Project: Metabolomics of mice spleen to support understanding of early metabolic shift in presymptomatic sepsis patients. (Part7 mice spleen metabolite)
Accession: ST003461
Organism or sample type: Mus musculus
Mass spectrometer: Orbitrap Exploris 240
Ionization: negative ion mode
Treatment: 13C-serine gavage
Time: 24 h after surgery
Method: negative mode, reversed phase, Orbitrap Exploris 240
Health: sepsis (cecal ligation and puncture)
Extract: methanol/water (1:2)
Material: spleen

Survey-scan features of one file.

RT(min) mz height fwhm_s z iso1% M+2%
0.18 217.866 8.1e5 11 - - -
0.19 125.873 1.2e6 10 - - -
0.20 135.902 2.1e6 58 1 1 31
0.27 145.931 2.3e6 22 1 3 2
0.27 187.942 5.8e5 53 - - -
0.28 146.939 2.7e6 15 1 2 1
0.28 190.928 1.6e6 12 1 2 -
0.28 102.949 9.3e5 6 1 2 -
0.28 231.932 7.3e5 52 - - -
0.28 336.859 6.8e5 9 1 9 21
0.33 132.868 1.6e6 27 - - -
0.33 134.865 1.5e6 20 - - -
0.33 155.874 6.8e5 30 - - -
0.76 145.931 2.0e6 28 - - -
0.78 215.868 2.0e6 34 1 2 63
0.78 125.873 1.7e6 24 - - -
0.78 127.870 1.0e6 24 - - -
0.87 125.873 1.3e6 8 1 3 -
0.90 227.894 8.2e5 43 - - -
0.90 197.902 6.9e5 43 - - -
0.91 198.936 1.2e6 8 1 2 1
0.91 132.868 1.1e6 7 - - -
0.95 225.897 2.3e6 43 - - -
0.95 137.899 6.0e5 15 - - -
0.97 125.873 9.9e5 3 - - -
1.01 158.978 4.7e6 3 1 11 15
1.01 174.956 4.4e6 3 1 3 1
1.01 235.926 2.9e6 56 1 5 2
1.01 145.931 2.6e6 10 - - -
1.01 272.959 2.1e6 3 1 29 27
1.01 130.984 2.0e6 3 1 2 14
1.01 207.931 1.2e6 53 1 3 -
1.01 146.961 9.0e5 3 - - -
1.01 304.908 8.6e5 3 1 20 18
1.01 288.936 8.1e5 3 1 16 12
1.01 114.989 6.7e5 3 1 12 14
1.06 68.996 7.1e5 3 - - -
1.07 213.086 1.7e6 3 - - -
1.08 112.986 1.0e7 3 1 2 -
1.08 128.960 6.5e6 3 - - -
1.08 164.957 2.2e6 3 - - -
1.08 264.934 1.6e6 3 - - -
1.08 270.900 1.1e6 3 - - -
1.08 196.947 9.9e5 3 - - -
1.08 145.098 9.6e5 3 - - -
1.08 180.973 6.9e5 3 - - -
1.08 229.060 6.5e5 3 - - -
1.09 96.970 1.3e7 3 - - -
1.09 78.959 3.1e6 5 - - -
1.09 180.931 1.6e6 2 - - -
1.09 155.874 7.8e5 2 - - -
1.10 140.012 4.2e6 3 - - -
1.10 102.957 5.7e5 3 - - -
1.12 160.842 1.5e7 4 1 2 97
1.12 164.836 5.0e6 4 - - -
1.12 259.022 4.1e6 4 1 8 2
1.12 132.868 1.6e6 5 - - -
1.12 134.865 1.2e6 6 - - -
1.12 216.135 1.0e6 3 1 7 -
1.12 158.847 8.1e5 4 - - -
1.12 166.833 5.8e5 4 - - -
1.13 197.808 5.2e7 3 - - -
1.13 195.811 4.3e7 3 - - -
1.13 199.805 2.5e7 3 - - -
1.13 201.802 5.2e6 3 - - -
1.13 193.816 2.4e6 3 - - -
1.13 202.079 1.5e6 4 1 13 -
1.13 225.062 1.2e6 3 1 9 -
1.13 207.837 1.0e6 3 - - -
1.13 205.840 9.9e5 3 - - -
1.13 286.978 8.5e5 3 - - -
1.14 124.007 3.6e7 3 1 2 5
1.14 132.030 8.5e6 3 1 6 -
1.14 154.062 2.6e6 3 1 7 -
1.14 249.022 2.5e6 3 - - -
1.14 131.046 2.1e6 4 1 6 -
1.14 191.020 1.7e6 5 1 8 -
1.14 110.985 1.5e6 3 - - -
1.14 147.030 8.2e5 4 - - -
1.14 129.019 6.0e5 5 - - -
1.15 168.043 1.8e6 3 - - -
1.15 228.064 1.7e6 3 1 6 -
1.16 231.932 1.8e7 4 - - -
1.16 187.942 1.4e7 4 - - -
1.16 214.049 1.9e6 3 1 6 -
1.16 232.931 1.9e6 4 1 17 -
1.16 188.942 1.4e6 5 1 16 -
1.16 191.067 1.0e6 3 1 9 -
1.16 229.937 9.0e5 4 - - -
1.16 157.931 8.6e5 7 - - -
1.16 143.952 6.8e5 7 - - -
1.17 218.078 2.2e6 3 1 9 -
1.17 241.094 1.5e6 3 1 8 -
1.17 196.029 9.4e5 3 1 6 -
1.17 185.947 7.1e5 4 - - -
1.18 324.094 1.9e6 3 1 14 -
1.18 274.141 1.8e6 3 1 13 -
1.18 161.057 1.7e6 3 1 6 -
1.18 201.052 1.2e6 3 - - -
1.19 145.062 7.5e6 3 1 6 -
1.19 195.051 3.0e6 4 1 8 -
1.19 225.099 2.0e6 3 1 10 -
1.19 68.996 8.8e5 3 - - -
1.20 175.073 2.3e7 3 1 7 -
1.20 118.051 5.0e6 3 1 4 -
1.20 202.084 1.4e6 3 1 13 -
1.20 74.025 9.9e5 3 - - -
1.21 173.104 7.8e6 3 1 7 -
1.21 219.062 6.0e6 3 1 9 1
1.21 245.043 4.8e6 3 1 6 1
1.21 189.052 3.5e6 3 1 6 -
1.21 131.083 2.1e6 3 - - -
1.21 302.101 2.1e6 3 1 11 -
1.21 165.041 1.7e6 3 1 5 -
1.21 242.080 8.8e5 3 1 10 -
1.22 128.035 1.3e6 3 1 9 -
1.22 147.049 1.1e6 3 1 13 -
1.22 171.041 7.8e5 3 - - -
1.22 89.024 7.5e5 5 - - -
1.22 246.073 7.1e5 3 1 12 -
1.22 102.056 6.3e5 3 - - -
1.24 300.040 1.7e6 3 1 10 4
1.24 135.030 1.5e6 4 1 6 -
1.24 179.056 1.3e6 6 1 9 -
1.24 367.105 1.1e6 4 1 20 -
1.24 323.079 7.3e5 2 - - -
1.25 205.083 4.8e6 3 1 9 -
1.25 126.905 2.0e6 3 - - -
1.25 232.094 1.6e6 4 1 10 -
1.26 215.033 4.6e6 5 1 9 33
1.26 68.996 1.3e6 7 - - -
1.26 333.178 9.0e5 3 1 14 -
1.26 247.057 7.0e5 3 1 8 -
1.26 229.047 6.5e5 3 1 10 -
1.27 209.067 7.7e5 3 1 10 -
1.27 247.041 6.5e5 3 1 7 -
1.28 203.067 5.4e6 3 1 8 -
1.28 323.060 7.4e5 4 1 13 -
1.28 308.099 5.6e5 3 1 12 -
1.29 293.049 6.9e5 3 1 11 -
1.30 160.842 1.0e6 3 1 3 100
1.31 244.142 9.8e5 3 1 10 -
1.34 256.060 7.6e6 3 1 10 31
1.34 216.099 2.0e6 3 1 9 -
1.34 283.079 9.0e5 3 1 11 2
1.34 260.089 6.0e5 6 1 11 -
1.35 185.022 6.3e6 3 1 5 1
1.35 334.076 2.9e6 3 1 12 3
1.35 406.112 2.2e6 3 1 17 -
1.35 175.073 1.8e6 3 1 6 -
1.35 233.078 1.6e6 3 1 7 1
1.35 145.062 9.2e5 3 1 5 -
1.37 157.037 8.1e5 3 1 8 -
1.37 301.163 7.0e5 3 1 10 -
1.38 300.040 1.9e6 3 1 9 4
1.38 68.996 8.5e5 10 - - -
1.39 189.088 1.6e6 3 1 8 -
1.39 273.121 6.4e5 3 - - -
1.40 246.110 9.3e5 3 1 9 -
1.41 261.073 1.8e6 3 1 10 -
1.44 233.078 2.7e6 3 1 9 1
1.44 235.040 1.1e6 3 1 8 4
1.45 287.052 1.4e6 3 1 11 -
1.46 302.147 2.2e6 3 1 11 -
1.46 219.099 1.8e6 3 1 9 -
1.46 203.067 1.6e6 3 1 8 -
1.46 185.057 8.8e5 3 1 8 -
1.47 159.078 6.2e6 3 1 7 -
1.47 380.168 3.1e6 3 1 16 -
1.47 256.059 2.2e6 4 1 12 33
1.47 334.076 2.1e6 3 1 12 3
1.47 160.062 8.4e5 3 1 5 -
1.51 225.897 8.7e5 5 1 3 34
1.51 178.978 7.6e5 5 1 3 12
1.51 215.869 7.5e5 3 - - -
1.51 135.902 6.8e5 5 1 2 31
1.51 125.873 6.8e5 3 - - -
1.51 206.973 6.6e5 5 1 5 -
1.54 302.055 6.9e5 3 - - -
1.55 217.083 3.2e7 2 1 9 -
1.55 247.094 6.7e6 2 1 10 -
1.55 425.081 3.0e6 2 1 16 -
1.55 231.932 3.0e6 3 - - -
1.55 381.115 2.5e6 2 - - -
1.55 261.073 2.4e6 2 1 10 -
1.55 187.942 2.2e6 3 - - -
1.55 243.062 2.2e6 2 - - -
1.55 189.088 2.0e6 2 - - -
1.55 351.104 2.0e6 2 - - -
1.55 274.105 1.9e6 2 - - -
1.55 88.040 1.6e6 3 - - -
1.55 159.077 1.5e6 3 - - -
1.55 244.167 1.5e6 2 - - -
1.55 203.067 1.4e6 3 1 8 -
1.55 199.072 1.3e6 2 - - -
1.55 216.099 1.2e6 2 - - -
1.55 221.060 1.1e6 2 - - -
1.55 219.098 7.7e5 2 - - -
1.55 185.057 7.2e5 3 - - -
1.55 233.078 5.7e5 3 - - -
1.56 226.996 1.0e7 3 1 7 33
1.56 112.986 5.2e6 5 1 2 -
1.56 173.009 4.7e6 3 1 7 -
1.56 99.009 2.1e6 3 1 4 -
1.56 191.020 1.2e6 3 1 7 -
1.56 129.019 1.1e6 3 1 6 -
1.56 142.999 8.8e5 3 1 3 -
1.56 111.009 8.2e5 3 1 11 -
1.56 202.079 7.6e5 3 1 12 -
1.56 208.986 6.4e5 3 1 8 31
1.56 287.002 6.2e5 4 1 11 -
1.57 305.013 6.7e6 4 1 10 2
1.57 253.131 3.9e6 3 1 12 -
1.57 347.026 1.3e6 3 1 15 -
1.57 254.015 7.1e5 4 1 8 -
1.57 365.036 7.0e5 3 - - -
1.58 358.045 8.0e5 3 1 12 -
1.59 166.018 1.0e7 4 1 4 4
1.59 133.014 2.7e6 3 1 6 1
1.63 275.089 2.0e6 3 1 11 1
1.75 225.897 1.6e6 10 1 3 33
1.75 135.902 1.2e6 10 1 1 32
1.75 215.868 1.2e6 9 1 2 65
1.75 125.873 9.7e5 9 1 3 65
1.76 235.926 1.7e6 12 1 5 2
1.76 201.136 6.8e5 3 1 8 -
1.77 178.978 1.1e6 12 1 3 11
1.77 206.973 1.0e6 13 1 5 2
1.77 132.868 5.8e5 6 - - -
1.78 230.115 1.2e6 3 1 8 -
1.80 358.209 1.9e6 3 1 15 2
1.83 332.068 4.8e6 3 1 13 2
1.83 378.073 9.9e5 3 1 13 -
1.83 288.078 9.1e5 3 1 13 -
1.83 217.004 9.1e5 3 - - -
1.83 403.141 7.6e5 2 - - -
1.83 449.147 7.2e5 2 - - -
1.83 262.002 6.9e5 3 - - -
1.84 260.994 1.2e6 4 - - -
1.85 145.931 1.7e6 26 1 3 1
1.91 203.104 7.5e6 3 1 9 -
1.91 327.969 1.2e6 3 - - -
1.91 337.997 8.6e5 3 1 12 28
1.91 348.026 8.6e5 3 1 12 -
1.91 329.966 7.6e5 3 1 13 12
1.91 173.093 6.3e5 3 - - -
1.92 272.173 1.1e6 3 1 12 -
1.99 317.937 7.8e5 4 1 9 66
2.02 225.897 1.3e6 9 1 4 34
2.02 215.869 1.2e6 9 1 2 63
2.02 125.873 1.1e6 9 1 2 63
2.04 135.902 1.1e6 9 1 3 -
2.07 89.024 2.6e6 2 - - -
2.08 174.041 6.2e5 4 1 6 -
2.10 89.024 1.7e7 4 1 5 1
2.10 231.968 2.1e6 4 1 6 2
2.10 187.042 1.6e6 4 1 11 -
2.11 243.968 1.0e6 3 1 10 -
2.12 231.099 2.8e6 4 1 11 1
2.12 68.996 6.0e5 11 - - -
2.17 244.130 9.8e5 4 1 12 -
2.20 341.984 8.6e5 4 1 12 62
2.21 217.119 2.7e6 4 1 10 1
2.21 352.013 5.9e5 4 1 14 32
2.26 306.050 8.5e5 4 1 9 -
2.29 225.897 1.6e6 9 - - -
2.29 215.869 1.2e6 7 1 2 66
2.32 89.024 5.7e5 6 - - -
2.34 396.012 2.5e6 3 1 18 8
2.34 292.966 1.4e6 3 - - -
2.34 442.017 8.5e5 3 1 16 9
2.34 68.996 7.7e5 6 - - -
2.34 148.044 7.3e5 3 1 7 5
2.41 125.873 1.3e6 5 - - -
2.41 100.934 1.3e6 3 - - -
2.47 206.973 8.5e5 121 1 5 2
2.48 178.978 1.1e6 121 1 4 8
2.49 258.182 2.1e6 4 1 13 1
2.49 68.996 7.4e5 5 1 1 -
2.49 306.077 7.0e5 4 1 11 8
2.51 111.020 9.2e5 4 1 5 -
2.56 217.866 1.2e6 34 - - -
2.56 100.934 6.2e5 3 - - -
2.56 205.840 6.2e5 33 1 2 108
2.63 128.035 5.8e5 4 1 7 -
2.64 252.900 5.9e5 4 1 4 66
2.73 258.182 3.7e6 4 1 12 1
2.79 267.146 1.9e6 4 1 12 1
2.83 125.873 1.6e6 34 - - -
3.01 260.125 6.9e5 5 1 11 -
3.06 245.114 1.2e6 4 1 11 1
3.09 187.109 2.5e6 4 1 9 -
3.09 332.031 7.3e5 4 1 13 2
3.09 322.003 6.8e5 4 1 12 29
3.20 215.868 1.7e6 14 1 2 1
3.20 125.873 1.5e6 14 - - -
3.20 127.870 9.1e5 14 - - -
3.22 225.897 2.1e6 51 - - -
3.22 135.902 1.7e6 60 1 1 1
3.22 227.894 7.0e5 59 - - -
3.22 197.902 5.8e5 59 - - -
3.36 242.078 1.6e6 5 1 11 1
3.45 217.866 1.1e6 26 - - -
3.48 215.869 1.7e6 26 1 2 1
3.48 125.873 1.4e6 19 1 3 63
3.48 137.899 5.7e5 47 - - -
3.56 173.093 2.1e6 4 1 7 -
3.67 127.870 8.4e5 18 - - -
3.78 244.130 1.1e6 5 1 10 -
3.79 235.926 2.3e6 109 - - -
3.79 207.931 8.1e5 109 - - -
3.80 167.021 7.6e5 6 1 8 -
3.84 360.099 1.7e6 3 1 15 2
3.84 275.010 1.5e6 4 - - -
3.84 68.996 6.3e5 18 - - -
3.90 215.868 1.6e6 10 1 2 1
3.90 125.873 1.4e6 3 1 2 65
3.94 217.866 1.0e6 10 1 2 -
3.94 227.894 7.0e5 18 - - -
4.04 285.073 9.3e5 4 - - -
4.04 187.109 6.0e5 5 1 9 -
4.04 68.996 5.6e5 8 - - -
4.15 145.931 2.5e6 99 - - -
4.15 68.996 5.9e5 4 - - -
4.19 360.099 5.8e6 6 1 17 2
4.19 491.194 2.5e6 4 1 25 4
4.19 276.018 1.7e6 5 1 9 3
4.19 445.188 1.3e6 4 1 23 3
4.19 316.109 1.1e6 6 1 14 -
4.19 265.989 9.3e5 5 1 7 29
4.19 576.283 8.2e5 4 1 29 7
4.20 406.104 2.3e6 6 1 18 3
4.20 231.020 1.0e6 6 - - -
4.23 275.010 1.8e6 9 - - -
4.26 145.931 2.9e6 10 1 2 1
4.27 235.926 3.0e6 10 1 4 2
4.27 225.897 1.8e6 10 1 3 34
4.27 135.902 1.6e6 5 1 1 31
4.27 215.869 8.2e5 5 1 3 60
4.27 207.931 7.0e5 12 1 4 2
4.29 217.119 1.1e6 4 1 10 -
4.32 135.031 5.8e6 3 1 6 1
4.34 206.973 9.6e5 12 1 5 -
4.35 286.189 9.7e5 3 1 11 -
4.37 178.978 7.5e5 12 - - -
4.42 226.083 8.2e5 3 1 11 -
4.43 262.087 5.5e6 3 1 9 4
4.43 272.089 5.7e5 3 1 10 -
4.44 217.119 3.5e7 3 1 11 1
4.44 435.246 2.6e6 3 1 22 -
4.44 231.932 2.2e6 5 - - -
4.44 267.099 1.8e6 3 1 14 -
4.44 187.942 1.8e6 5 - - -
4.44 180.067 1.7e6 3 1 10 -
4.44 187.109 1.6e6 3 1 8 -
4.44 582.280 9.3e5 3 1 31 5
4.44 480.214 8.8e5 2 - - -
4.44 331.112 7.5e5 3 1 13 -
4.45 68.996 1.4e6 14 - - -
4.45 708.380 7.2e5 3 2 65 -
4.46 286.188 3.2e6 3 1 12 -
4.46 336.168 9.6e5 3 1 17 -
4.46 381.189 8.3e5 3 1 19 -
4.47 205.065 1.9e6 3 1 8 5
4.47 653.317 5.9e5 3 1 35 -
4.49 219.081 2.0e6 3 1 8 4
4.49 267.146 7.5e5 3 1 13 -
4.50 308.162 1.1e6 3 1 16 -
4.51 464.263 7.1e5 3 1 22 -
4.53 611.145 2.3e6 3 1 28 22
4.54 277.086 2.3e6 3 1 12 4
4.55 103.040 8.8e5 3 1 5 -
4.55 247.962 8.3e5 3 1 5 -
4.55 237.934 8.1e5 3 - - -
4.57 429.247 8.0e5 3 1 21 -
4.58 151.026 1.3e7 3 1 7 -
4.58 245.114 3.4e6 4 1 11 1
4.58 265.019 8.4e5 3 1 9 -
4.59 759.439 1.8e6 3 1 39 9
4.60 258.146 2.8e6 3 1 11 -
4.61 295.094 1.5e6 3 1 15 -
4.61 281.114 9.2e5 3 1 13 -
4.63 243.062 1.9e7 3 1 10 1
4.63 357.055 1.2e7 3 1 13 2
4.63 279.039 1.2e7 3 1 11 30
4.63 112.986 7.0e6 7 1 2 1
4.63 231.135 4.8e6 3 1 11 -
4.63 475.205 3.7e6 3 1 21 -
4.63 289.068 2.8e6 3 1 11 -
4.63 306.058 2.2e6 3 1 10 2
4.63 202.079 7.3e5 3 1 14 -
4.63 200.056 6.4e5 3 - - -
4.63 525.184 6.1e5 3 - - -
4.64 387.985 1.0e6 4 1 17 3
4.64 463.151 7.7e5 3 1 18 -
4.64 367.927 6.5e5 3 1 13 58
4.65 219.081 1.3e6 3 1 9 5
4.66 330.061 8.7e5 3 1 10 -
4.67 276.102 6.5e5 3 1 12 -
4.68 245.114 2.9e7 3 1 11 1
